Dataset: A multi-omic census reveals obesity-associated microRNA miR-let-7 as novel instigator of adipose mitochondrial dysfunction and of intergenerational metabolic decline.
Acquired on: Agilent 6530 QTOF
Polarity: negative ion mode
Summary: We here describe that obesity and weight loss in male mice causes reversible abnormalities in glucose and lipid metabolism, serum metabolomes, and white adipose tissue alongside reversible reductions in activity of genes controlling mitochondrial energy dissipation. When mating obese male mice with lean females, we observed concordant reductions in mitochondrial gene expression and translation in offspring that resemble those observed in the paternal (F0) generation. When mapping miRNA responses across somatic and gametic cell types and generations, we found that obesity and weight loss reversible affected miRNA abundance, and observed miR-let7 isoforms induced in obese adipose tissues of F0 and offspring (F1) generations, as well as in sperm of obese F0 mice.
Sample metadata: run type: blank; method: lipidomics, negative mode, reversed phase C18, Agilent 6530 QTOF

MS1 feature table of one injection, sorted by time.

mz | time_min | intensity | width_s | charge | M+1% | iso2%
325.185 | 8.94 | 9.3e2 | 11 | - | - | -
499.172 | 8.95 | 1.5e3 | 19 | - | - | -
239.002 | 8.95 | 1.5e3 | 19 | - | - | -
202.034 | 8.96 | 1.3e3 | 5 | - | - | -
389.024 | 8.96 | 1.2e3 | 7 | - | - | -
708.683 | 8.97 | 1.2e3 | 10 | 1 | 55 | -
483.146 | 8.97 | 9.8e2 | 8 | - | - | -
955.018 | 8.97 | 9.7e2 | 25 | - | - | -
768.708 | 8.98 | 1.5e3 | 10 | 1 | 54 | -
822.684 | 8.98 | 1.0e3 | 5 | - | - | -
873.024 | 8.98 | 1.6e3 | 52 | - | - | -
383.176 | 8.98 | 1.2e3 | 39 | - | - | -
203.031 | 8.99 | 1.6e3 | 15 | - | - | -
499.036 | 8.99 | 1.1e3 | 8 | - | - | -
382.135 | 9.01 | 1.0e3 | 10 | - | - | -
219.009 | 9.02 | 1.5e3 | 31 | - | - | -
155.030 | 9.02 | 1.4e3 | 2 | - | - | -
226.986 | 9.02 | 1.2e3 | 4 | - | - | -
367.001 | 9.03 | 1.6e3 | 4 | - | - | -
181.076 | 9.03 | 1.2e3 | 7 | - | - | -
403.125 | 9.03 | 1.1e3 | 4 | - | - | -
687.003 | 9.03 | 1.1e3 | 12 | - | - | -
269.095 | 9.04 | 1.7e3 | 9 | - | - | -
356.968 | 9.04 | 1.2e3 | 10 | - | - | -
195.085 | 9.06 | 1.3e3 | 10 | - | - | -
182.992 | 9.06 | 1.2e3 | 7 | - | - | -
826.998 | 9.06 | 1.1e3 | 36 | - | - | -
240.103 | 9.07 | 1.1e3 | 4 | - | - | -
417.323 | 9.07 | 9.1e2 | 39 | - | - | -
146.974 | 9.08 | 1.2e3 | 12 | - | - | -
745.000 | 9.08 | 9.7e2 | 10 | - | - | -
282.977 | 9.08 | 9.1e2 | 3 | - | - | -
736.683 | 9.08 | 1.2e3 | 12 | 1 | 48 | -
389.032 | 9.08 | 1.2e3 | 7 | - | - | -
422.999 | 9.08 | 1.1e3 | 35 | - | - | -
241.221 | 9.08 | 1.1e3 | 27 | - | - | -
297.248 | 9.08 | 9.8e2 | 17 | - | - | -
472.008 | 9.08 | 9.3e2 | 31 | - | - | -
157.087 | 9.09 | 1.1e3 | 7 | - | - | -
139.013 | 9.09 | 9.3e2 | 6 | - | - | -
